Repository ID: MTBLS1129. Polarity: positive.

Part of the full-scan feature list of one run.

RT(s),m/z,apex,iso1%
150,480.739,4.4e3,54
150,640.314,4.0e3,85
151,352.219,1.2e4,34
151,545.669,4.0e3,-
151,316.056,2.2e4,-
151,416.215,1.2e4,-
151,318.880,1.0e4,-
151,88.023,8.6e3,-
151,280.098,6.9e3,-
151,216.951,4.0e3,-
151,167.012,1.6e4,-
151,391.724,1.6e4,45
151,585.375,1.2e4,28
152,380.222,1.0e4,36
152,364.223,6.2e3,-
152,257.979,9.1e3,-
152,120.080,6.7e3,-
152,517.910,4.7e3,89
152,765.370,2.6e4,79
152,523.232,1.7e4,79
152,392.678,1.1e4,42
152,392.928,1.0e4,-
152,400.132,6.9e3,-
152,279.092,6.8e3,19
152,784.345,5.2e3,87
152,535.883,5.0e3,63
153,594.804,1.8e4,22
153,409.521,6.4e3,70
153,613.779,4.1e3,80
153,521.267,3.9e3,-
153,820.904,8.4e3,82
153,560.255,7.7e3,74
153,263.138,7.2e3,-
153,130.159,5.6e3,-
153,551.280,5.2e3,59
153,327.200,1.8e4,15
153,344.227,1.2e4,16
153,272.933,7.5e3,-
153,415.878,4.0e3,-
154,349.184,2.7e4,15
154,471.219,4.8e3,43
154,481.223,1.3e4,51
154,427.703,5.0e3,40
154,147.092,4.4e3,-
154,519.249,1.9e4,47
155,378.160,1.9e4,54
155,566.733,1.2e4,60
155,558.750,5.3e3,-
155,390.807,3.9e3,-
155,374.205,3.9e3,47
155,463.910,2.1e4,69
155,491.752,1.3e4,50
155,695.357,8.0e3,68
155,358.203,6.4e3,-
155,372.219,5.3e3,49
156,559.355,1.9e4,24
156,472.288,6.1e3,-
156,246.170,1.5e4,-
156,401.838,9.3e3,71
156,602.250,5.5e3,59
156,718.927,5.4e3,-
156,480.772,4.7e3,-
156,719.072,4.5e3,-
156,629.317,4.2e3,-
156,719.215,3.9e3,-
156,456.233,1.5e4,48
156,661.059,1.2e4,-
156,679.499,4.7e3,-
156,554.762,4.5e3,70
156,515.799,4.5e3,-
156,610.828,4.3e3,-
156,827.756,3.0e4,-
156,828.757,2.6e4,-
156,834.415,2.2e4,-
156,660.775,1.8e4,-
156,660.915,1.6e4,-
156,660.632,1.2e4,-
156,770.566,1.2e4,117
156,621.820,1.2e4,-
156,679.213,1.1e4,-
156,771.067,1.0e4,-
156,578.302,8.4e3,35
156,578.429,8.0e3,-
156,715.643,7.8e3,-
156,791.908,7.8e3,120
156,715.212,7.7e3,-
156,924.676,7.1e3,-
156,792.409,6.8e3,-
156,661.202,6.6e3,-
156,782.572,6.5e3,-
156,770.398,6.1e3,51
156,660.489,6.0e3,-
156,924.876,5.6e3,-
156,924.476,5.5e3,-
156,834.077,5.3e3,-
156,831.751,5.1e3,81
156,621.950,5.1e3,-
156,594.438,5.0e3,-
156,642.620,4.9e3,-
156,661.344,4.8e3,-
156,925.079,4.7e3,-
156,840.740,4.5e3,79
156,950.489,4.3e3,-
156,838.411,4.1e3,103
157,621.573,3.8e4,-
157,709.652,3.7e4,44
157,621.195,3.6e4,65
157,710.504,3.5e4,-
157,993.304,3.0e4,32
157,993.904,2.9e4,-
157,448.188,2.9e4,66
157,994.106,1.8e4,-
157,770.732,1.7e4,-
157,834.246,1.6e4,127
157,834.748,1.5e4,-
157,993.104,1.4e4,-
157,621.072,1.4e4,22
157,679.067,1.2e4,-
157,715.498,1.0e4,-
157,792.075,9.7e3,-
157,715.355,9.1e3,-
157,670.922,8.5e3,-
157,678.923,8.1e3,-
157,679.355,7.8e3,-
157,694.929,7.8e3,-
157,578.180,7.1e3,47
157,460.840,7.1e3,62
157,671.060,6.8e3,-
157,663.794,6.8e3,63
157,749.392,6.5e3,68
157,695.074,6.3e3,-
157,694.786,6.1e3,-
157,594.311,6.0e3,-
157,998.098,5.9e3,-
157,578.558,5.8e3,-
157,670.777,5.5e3,-
157,782.411,5.4e3,107
157,835.088,5.2e3,-
157,715.787,5.0e3,-
157,679.493,4.9e3,-
157,997.896,4.9e3,-
157,690.753,4.9e3,64
157,442.864,4.9e3,87
157,619.065,4.8e3,-
157,619.196,4.8e3,-
157,749.223,4.7e3,118
157,782.908,4.6e3,-
157,695.216,4.5e3,-
157,671.210,4.4e3,-
157,642.769,4.0e3,-
157,389.227,3.9e3,63
157,671.778,1.5e4,61
157,516.289,1.1e4,50
157,608.304,1.0e4,55
157,834.911,8.0e3,-
157,642.481,7.4e3,-
157,443.752,6.7e3,68
157,642.339,6.2e3,-
157,619.319,4.4e3,-
157,399.523,1.1e4,74
157,745.416,6.8e3,34
157,403.893,6.1e3,62
158,605.332,8.7e3,63
158,442.590,7.6e3,-
158,508.772,6.9e3,50
158,574.495,5.8e3,-
158,570.806,5.5e3,46
158,574.698,4.6e3,-
158,574.293,4.1e3,-
158,383.898,4.0e3,73
158,575.342,3.9e3,60
158,456.845,8.0e3,-
158,500.600,6.7e3,69
158,456.647,6.6e3,-
158,457.048,5.3e3,-
158,634.314,5.3e3,102
158,475.995,5.1e3,-
158,570.557,5.0e3,93
159,285.207,9.4e3,-
159,733.846,6.3e3,63
159,677.492,3.9e3,-
159,190.089,4.8e3,-
159,476.239,4.6e3,-
159,507.595,6.8e3,106
160,362.187,6.5e3,37
160,388.254,2.0e4,-
160,393.209,2.0e4,-
160,371.226,9.7e3,18
160,458.255,9.6e3,51
160,594.108,6.8e3,-
160,593.908,8.8e3,-
160,272.936,7.6e3,-
160,593.708,5.5e3,-
160,389.244,5.2e3,22
160,398.732,4.3e3,48
161,494.273,6.4e3,-
161,494.020,5.1e3,58
161,666.844,5.0e3,118
161,658.355,4.1e3,80
161,695.991,3.9e3,-
161,411.222,7.2e3,-
161,667.089,6.3e3,42
161,469.008,5.2e3,-
161,468.758,4.9e3,60
161,417.451,2.6e4,45
161,417.702,2.4e4,-
161,272.186,1.2e4,-
161,537.612,1.1e4,81
161,215.125,9.7e3,-
161,672.351,9.5e3,71
161,605.310,6.7e3,61
161,409.218,6.4e3,68
161,433.194,5.5e3,70
161,474.254,5.4e3,-
161,550.942,5.4e3,80
161,578.310,4.5e3,-
161,387.157,4.0e3,-
162,814.918,3.3e4,85
162,556.265,2.4e4,84
162,617.361,2.3e4,28
162,833.894,7.4e3,92
162,568.915,5.9e3,86
162,446.238,5.0e3,-
162,328.158,4.6e3,-
162,418.204,4.4e3,-
162,580.291,4.1e3,92
162,628.836,4.1e3,75
162,426.941,4.0e3,58
162,825.904,4.0e3,96
162,462.572,6.6e3,70
162,580.297,4.0e3,95
162,541.286,2.8e4,52
162,777.884,2.2e4,55
162,777.632,1.5e4,129
162,147.091,1.1e4,12
162,328.653,8.9e3,44
162,239.969,7.7e3,-
162,766.562,5.9e3,-
162,656.290,5.5e3,79
162,957.947,5.1e3,-
162,330.204,4.3e3,-
162,787.371,4.3e3,57
162,830.396,4.3e3,-
162,373.841,4.1e3,45
162,558.953,4.0e3,94
162,419.462,3.9e3,39
163,758.967,3.2e4,-
163,758.774,2.8e4,14
163,759.172,2.8e4,-
163,437.866,2.5e4,62
163,948.460,2.1e4,14
163,759.373,1.8e4,-
163,948.210,1.7e4,97
163,758.574,1.2e4,70
163,948.963,1.0e4,-
163,272.933,7.6e3,-
163,947.958,6.8e3,-
163,328.902,6.3e3,-
163,766.362,5.9e3,-
163,446.232,4.9e3,-
163,766.765,4.8e3,-
163,830.594,4.8e3,-
163,393.757,4.5e3,-
163,758.973,2.9e4,-
163,949.208,4.8e3,-
163,486.583,7.3e3,-
163,749.370,5.5e3,50
163,231.907,4.7e3,-
163,486.418,4.5e3,143
164,573.306,1.7e4,55
164,583.700,7.8e3,-
164,583.903,6.4e3,-
164,698.375,5.3e3,33
164,465.921,5.0e3,71
164,583.500,4.4e3,-
164,729.373,4.2e3,45
164,578.804,1.8e4,67
164,320.724,6.5e3,42
164,516.307,6.5e3,49
164,504.584,5.5e3,87
164,524.612,5.3e3,94
164,511.756,3.9e3,-
164,491.932,2.0e4,75
164,386.168,1.4e4,19
164,737.391,1.0e4,79
164,364.185,6.2e3,-
164,524.607,4.6e3,107
165,394.873,1.5e4,57
165,591.808,8.2e3,61
165,530.307,5.8e3,60
165,353.873,4.8e3,73
165,478.240,2.3e4,55
165,478.489,2.2e4,-
165,447.564,1.6e4,74
165,413.883,1.5e4,59
165,637.312,1.3e4,90
165,874.412,9.7e3,42
165,620.318,7.4e3,61
165,670.844,7.4e3,70
165,478.990,6.3e3,-
165,432.280,2.5e4,18
165,278.119,2.2e4,-
165,437.236,1.8e4,16
165,456.684,1.1e4,41
165,431.231,8.8e3,-
165,415.255,6.3e3,-
165,400.920,5.1e3,36
166,538.782,2.6e4,-
166,538.532,2.2e4,79
166,548.290,8.8e3,50
166,539.282,8.3e3,-
166,300.199,8.2e3,36
166,431.028,6.7e3,-
166,717.704,6.4e3,103
166,431.428,5.2e3,-
166,231.910,4.7e3,-
166,599.389,2.7e4,30
166,343.540,2.5e4,58
166,263.138,1.8e4,15
166,514.803,1.3e4,63
166,365.867,9.8e3,56
166,384.873,9.0e3,54
166,576.802,6.4e3,59
166,418.556,5.9e3,57
166,343.131,1.6e4,-
166,525.867,1.2e4,-
166,526.066,1.0e4,-
166,525.668,1.0e4,-
166,657.076,9.0e3,45
166,526.268,6.4e3,-
166,381.207,6.2e3,39
167,397.227,2.3e4,48
167,507.936,1.1e4,83
167,656.829,6.5e3,110
167,456.485,5.2e3,-
167,381.455,4.9e3,-
167,356.689,4.6e3,48
167,536.792,4.2e3,-
167,544.624,7.0e3,83
167,456.238,6.3e3,-
167,425.714,5.8e3,47
167,492.650,5.2e3,-
167,495.766,4.0e3,61
167,428.176,4.0e3,43
167,536.787,3.9e3,-
167,615.558,3.9e3,-
167,248.223,1.5e4,-
167,663.885,1.3e4,73
167,442.926,2.0e4,79
167,657.837,1.1e4,63
167,882.569,4.3e3,44
167,455.574,4.1e3,71
168,487.269,8.9e3,52
168,420.763,7.2e3,47
168,481.496,6.0e3,57
168,481.745,5.9e3,-
168,325.181,5.8e3,49
168,501.289,5.3e3,52
168,462.254,7.7e3,-
168,592.279,6.1e3,61
168,422.732,4.6e3,70
168,581.286,4.5e3,56
168,609.818,4.4e3,78
169,472.774,6.4e3,54
169,530.755,4.4e3,65
169,680.331,4.0e3,70
169,434.235,3.4e4,-
169,429.730,1.5e4,-
169,866.952,1.4e4,97
169,429.482,1.4e4,50
169,590.954,1.4e4,96
169,591.286,1.4e4,-
169,469.258,1.2e4,-
169,443.720,9.3e3,-
169,585.632,6.9e3,95
169,434.734,6.9e3,-
169,603.602,5.0e3,96
169,398.703,4.4e3,51
169,598.280,4.3e3,95
169,519.781,3.9e3,75
170,521.783,2.9e4,56
170,443.470,8.1e3,57
170,424.164,5.8e3,37
170,643.833,5.0e3,69
170,476.305,2.1e4,17
170,481.263,1.1e4,-
170,538.249,5.2e3,-
170,446.731,4.1e3,65
170,576.624,3.9e3,93
171,498.945,6.8e3,72
171,585.811,5.7e3,108
171,596.319,4.4e3,58
171,747.907,4.0e3,89
171,564.339,6.7e3,74
171,575.333,5.5e3,67
171,659.967,4.5e3,100
171,376.562,8.4e3,56
171,441.268,5.2e3,47
172,590.303,5.7e3,55
172,400.183,9.8e3,20
